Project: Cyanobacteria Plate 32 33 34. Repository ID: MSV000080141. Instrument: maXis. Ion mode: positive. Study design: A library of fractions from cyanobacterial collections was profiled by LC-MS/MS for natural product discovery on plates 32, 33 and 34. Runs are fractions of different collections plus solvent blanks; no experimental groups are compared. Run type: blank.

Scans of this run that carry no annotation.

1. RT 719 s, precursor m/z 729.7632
data = [(389.248,72),(447.295,96),(491.316,87),(505.336,67),(547.359,59),(549.361,67),(563.380,87),(564.379,58),(607.400,100),(621.418,65),(665.442,78),(679.463,66),(723.484,70),(728.084,61)]

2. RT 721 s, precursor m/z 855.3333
data = [(117.091,46),(161.118,43),(433.279,40),(607.402,57),(651.430,41),(665.448,62),(709.463,39),(723.477,56),(767.515,64),(825.549,40),(841.557,39),(852.576,81),(852.819,75),(855.338,100)]

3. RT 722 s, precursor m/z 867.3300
data = [(179.115,12),(535.342,10),(593.274,15),(593.388,11),(651.430,14),(709.472,12),(767.506,12),(830.566,10),(830.811,13),(831.062,19),(831.312,10),(865.104,12),(865.365,10),(867.333,100)]

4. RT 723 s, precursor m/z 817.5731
data = [(117.091,71),(433.283,62),(549.362,71),(562.370,80),(607.395,55),(651.434,66),(665.446,65),(709.470,80),(805.544,59),(815.058,60),(815.304,100),(815.563,76),(816.042,70),(817.568,94)]

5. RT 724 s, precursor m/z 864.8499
data = [(117.091,79),(147.101,60),(491.321,74),(549.366,70),(593.391,73),(607.405,64),(665.442,57),(753.497,70),(781.530,65),(797.520,64),(830.804,100),(831.068,73),(831.297,55),(864.859,95)]

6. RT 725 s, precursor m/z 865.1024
data = [(606.395,64),(607.401,70),(635.407,58),(637.410,59),(651.431,67),(652.438,63),(709.471,60),(723.485,70),(753.492,61),(767.510,55),(820.056,59),(830.809,90),(831.049,77),(865.109,100)]

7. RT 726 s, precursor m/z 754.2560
data = [(117.092,37),(482.317,47),(491.317,40),(505.333,77),(549.361,41),(563.377,36),(607.398,81),(608.404,40),(621.415,62),(651.432,41),(665.443,100),(723.489,52),(724.488,37),(754.260,90)]

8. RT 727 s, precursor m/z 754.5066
data = [(233.174,41),(447.292,74),(491.316,51),(505.332,69),(549.363,44),(563.375,60),(607.404,59),(621.416,60),(665.442,72),(679.459,66),(723.486,62),(724.491,47),(752.519,44),(754.504,100)]

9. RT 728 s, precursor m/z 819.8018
data = [(103.075,15),(665.441,20),(723.490,17),(781.526,21),(805.037,21),(805.289,21),(805.542,23),(805.799,20),(816.300,28),(816.560,20),(817.063,25),(817.322,17),(817.566,17),(819.803,100)]

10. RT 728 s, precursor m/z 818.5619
data = [(549.358,43),(607.404,55),(665.445,60),(709.469,40),(723.484,48),(781.532,46),(805.290,54),(805.544,35),(816.054,60),(816.302,52),(816.552,97),(816.809,47),(817.052,52),(818.564,100)]

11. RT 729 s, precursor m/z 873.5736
data = [(445.289,11),(533.351,15),(592.270,22),(593.275,53),(594.280,48),(651.430,14),(753.508,12),(781.528,10),(830.805,12),(831.062,17),(831.312,11),(856.578,10),(871.574,100),(873.577,41)]

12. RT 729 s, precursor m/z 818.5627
data = [(563.377,39),(607.399,46),(651.427,30),(665.442,32),(709.469,33),(767.518,32),(805.036,33),(805.291,50),(815.314,35),(816.047,45),(816.298,39),(816.552,71),(816.799,31),(818.567,100)]

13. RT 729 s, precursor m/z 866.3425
data = [(115.076,27),(117.092,37),(219.158,28),(433.285,29),(504.333,35),(549.356,32),(593.385,31),(695.455,29),(767.520,41),(831.312,32),(853.068,33),(863.832,46),(864.588,36),(866.346,100)]

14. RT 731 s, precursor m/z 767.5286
data = [(447.300,20),(482.310,21),(549.362,33),(563.376,23),(607.402,32),(621.417,32),(651.427,24),(665.445,45),(679.460,22),(723.491,28),(765.267,27),(765.514,39),(765.766,25),(767.528,100)]

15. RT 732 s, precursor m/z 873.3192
data = [(101.080,11),(273.187,10),(475.314,10),(533.255,17),(592.269,13),(593.274,55),(593.381,11),(594.283,26),(830.816,15),(831.056,17),(856.325,10),(856.580,20),(856.832,14),(871.574,100)]

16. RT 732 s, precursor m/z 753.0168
data = [(117.091,55),(173.116,43),(175.132,38),(389.254,39),(447.292,46),(505.334,62),(549.359,68),(563.376,63),(607.405,100),(621.418,82),(651.423,45),(665.441,72),(679.459,44),(709.473,40)]

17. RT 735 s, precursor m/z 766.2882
data = [(389.254,57),(447.290,92),(491.320,59),(505.334,67),(549.368,60),(563.379,79),(593.384,63),(607.403,93),(621.422,77),(679.461,79),(723.482,98),(763.273,100),(763.531,74),(766.290,70)]

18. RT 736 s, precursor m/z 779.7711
data = [(173.116,27),(175.134,17),(446.287,18),(489.315,20),(549.363,28),(563.368,23),(607.402,29),(651.427,22),(665.441,29),(677.439,17),(723.484,34),(777.312,17),(777.535,23),(779.774,100)]

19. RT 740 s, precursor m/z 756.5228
data = [(389.253,29),(491.319,37),(505.338,38),(549.362,43),(563.376,49),(607.407,53),(621.419,49),(665.446,36),(679.462,37),(723.490,44),(754.009,39),(754.261,28),(754.508,48),(756.522,100)]

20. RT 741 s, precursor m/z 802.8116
data = [(447.294,64),(505.338,59),(549.365,63),(593.389,59),(651.431,87),(679.460,64),(723.491,74),(767.514,64),(783.030,64),(783.274,80),(783.530,100),(783.781,86),(799.815,67),(802.816,79)]

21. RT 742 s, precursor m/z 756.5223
data = [(447.296,28),(505.337,31),(549.365,31),(563.379,50),(607.404,44),(621.421,36),(665.446,50),(679.459,27),(709.478,29),(723.485,43),(752.511,30),(754.006,28),(754.256,32),(756.525,100)]

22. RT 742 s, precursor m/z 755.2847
data = [(447.297,46),(491.318,43),(505.334,39),(549.364,48),(563.379,60),(569.375,41),(607.401,76),(621.420,66),(651.432,48),(665.445,100),(679.461,43),(709.472,38),(723.485,54),(752.767,40)]

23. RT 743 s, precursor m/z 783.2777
data = [(549.361,17),(607.404,20),(665.448,17),(679.461,14),(723.485,26),(768.520,21),(768.774,15),(769.022,26),(769.271,19),(779.522,17),(779.773,28),(780.021,23),(781.537,18),(783.279,100)]

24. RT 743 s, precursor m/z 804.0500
data = [(117.090,34),(205.143,28),(447.292,42),(547.366,29),(549.361,32),(584.378,32),(607.400,29),(665.442,44),(679.459,31),(783.267,40),(783.532,44),(783.779,36),(802.033,30),(804.055,100)]

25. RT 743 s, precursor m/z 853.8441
data = [(175.132,59),(179.117,90),(186.123,65),(447.290,58),(555.360,63),(562.370,60),(593.383,58),(607.405,100),(651.425,83),(665.448,83),(723.492,69),(767.512,67),(825.553,71),(853.845,68)]

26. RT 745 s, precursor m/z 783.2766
data = [(117.091,15),(175.132,29),(549.360,11),(607.407,13),(709.482,13),(768.514,12),(768.768,22),(769.013,24),(779.522,16),(779.771,30),(780.022,21),(780.270,21),(780.529,21),(783.280,100)]

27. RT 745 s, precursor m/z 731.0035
data = [(447.291,65),(482.315,52),(505.332,77),(563.376,92),(607.403,50),(621.416,60),(679.456,70),(723.478,99),(728.491,47),(728.740,67),(728.993,48),(729.253,48),(729.497,67),(731.003,100)]

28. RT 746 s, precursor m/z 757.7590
data = [(491.318,8),(505.331,14),(549.361,8),(563.372,11),(607.400,10),(621.416,14),(665.440,10),(679.455,10),(723.486,8),(752.261,11),(754.254,10),(754.508,16),(755.020,8),(757.760,100)]

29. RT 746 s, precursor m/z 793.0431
data = [(117.090,17),(505.331,25),(549.360,15),(607.401,28),(621.418,19),(651.425,15),(665.444,24),(767.509,19),(781.525,17),(788.787,19),(789.292,20),(790.777,27),(791.027,20),(793.042,100)]

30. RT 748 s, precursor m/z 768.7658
data = [(117.093,11),(389.250,13),(431.276,13),(433.276,9),(460.298,10),(491.318,10),(549.359,11),(563.377,12),(607.401,13),(621.414,16),(723.482,12),(732.245,9),(766.533,9),(768.767,100)]
